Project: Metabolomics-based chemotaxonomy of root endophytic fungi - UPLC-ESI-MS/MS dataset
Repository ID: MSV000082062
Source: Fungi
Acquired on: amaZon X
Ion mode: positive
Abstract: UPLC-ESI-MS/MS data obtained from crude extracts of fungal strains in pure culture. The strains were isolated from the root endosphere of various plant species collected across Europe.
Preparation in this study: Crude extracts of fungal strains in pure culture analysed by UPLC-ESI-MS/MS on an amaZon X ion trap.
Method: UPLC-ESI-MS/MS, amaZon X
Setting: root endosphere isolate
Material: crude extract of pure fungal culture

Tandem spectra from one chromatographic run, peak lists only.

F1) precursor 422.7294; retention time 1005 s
strong (>30%): 336.233 337.270
medium (5-30%): 148.082 322.251 350.303 134.092 377.284 323.259 351.290
weak (<5%): 364.222

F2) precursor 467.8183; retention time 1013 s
strong (>30%): 239.102 451.317 421.278 259.097 449.222 283.084 423.197 387.087 240.159
medium (5-30%): 412.272

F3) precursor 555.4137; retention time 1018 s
strong (>30%): 511.240 371.190 493.218 537.316 298.351 298.154 467.228 449.226 347.137
medium (5-30%): 327.215

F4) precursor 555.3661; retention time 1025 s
strong (>30%): 511.206 538.522 298.314 507.329
medium (5-30%): 493.173 385.189 371.173 235.159 300.286 536.386

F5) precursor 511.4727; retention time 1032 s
strong (>30%): 256.313 343.096 283.071 327.148 465.241 467.195 495.288 493.286
medium (5-30%): 484.366 494.433

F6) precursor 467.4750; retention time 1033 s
strong (>30%): 421.264 451.351 239.112 259.085 423.228 449.240 450.379
medium (5-30%): 282.940 409.300 422.365

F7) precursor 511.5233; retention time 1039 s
strong (>30%): 283.111 256.189 343.172 467.201 495.364 327.106 493.300 494.444 465.403 342.720

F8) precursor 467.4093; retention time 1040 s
strong (>30%): 239.039 421.262 283.130 259.114 451.343 423.177 326.171
medium (5-30%): 449.353 405.192 325.215

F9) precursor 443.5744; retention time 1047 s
strong (>30%): 357.099 261.089
medium (5-30%): 425.164 385.088 397.243 374.975 424.233 396.204 358.098 275.742

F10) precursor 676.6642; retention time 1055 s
strong (>30%): 563.256 336.146 549.257 350.153
medium (5-30%): 463.270 641.036 564.281 337.146 449.172 351.153

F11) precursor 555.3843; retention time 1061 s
strong (>30%): 300.247 298.311 511.209 371.086 297.214 538.486 423.202 282.193 258.304 536.110

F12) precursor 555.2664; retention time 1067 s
strong (>30%): 297.327 296.296 298.255 300.275 511.121 493.264
medium (5-30%): 535.485 417.116 539.327 513.326

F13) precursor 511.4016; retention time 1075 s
strong (>30%): 256.285 467.189 495.311 493.287 327.149
medium (5-30%): 487.020 503.983 494.172 480.334 311.321

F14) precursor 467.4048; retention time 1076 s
strong (>30%): 462.984 463.326 462.147 464.504 461.727 462.506 423.279 464.984 465.684 465.235

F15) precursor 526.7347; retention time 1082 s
strong (>30%): 270.266
medium (5-30%): 300.238 271.302 508.498 282.225
weak (<5%): 301.267

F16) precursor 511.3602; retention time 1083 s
strong (>30%): 256.228 469.140 439.298 490.215 500.661 493.306
medium (5-30%): 467.185 486.528 449.132 465.074

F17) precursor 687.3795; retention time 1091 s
strong (>30%): 668.442 643.330 640.309 668.136 641.335 667.625 669.413 405.123
medium (5-30%): 670.347 600.331

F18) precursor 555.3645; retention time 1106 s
strong (>30%): 514.266 511.185 541.786 455.291 537.101 298.241 479.040 539.021 511.371 538.450

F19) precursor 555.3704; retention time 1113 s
strong (>30%): 511.232 545.818 535.877 478.994 362.915 523.974 545.533 525.350 552.752 515.177

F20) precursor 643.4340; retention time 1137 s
strong (>30%): 599.161 599.352 449.252 616.705 550.901 493.211 214.077 583.709 581.244 626.099

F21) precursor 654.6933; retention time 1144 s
strong (>30%): 210.149 214.078 196.079 541.281 228.113
medium (5-30%): 527.343 441.202 542.305 528.262 197.059

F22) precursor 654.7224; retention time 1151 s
strong (>30%): 196.073 210.087 214.103 541.225
medium (5-30%): 527.212 228.120 186.081 626.245 573.678 526.210

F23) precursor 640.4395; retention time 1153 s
strong (>30%): 196.079 214.105 527.210
medium (5-30%): 427.225 622.190 528.271 616.678 210.084 612.251 196.928

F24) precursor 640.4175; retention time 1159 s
strong (>30%): 196.093 527.232 214.111 622.309
medium (5-30%): 427.232 612.214 612.429 555.288 613.227 186.140

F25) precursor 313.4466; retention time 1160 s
strong (>30%): 296.173 257.211 267.121 137.114
medium (5-30%): 280.157 294.812 289.720 270.803 289.996 272.866

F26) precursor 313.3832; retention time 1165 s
strong (>30%): 294.031
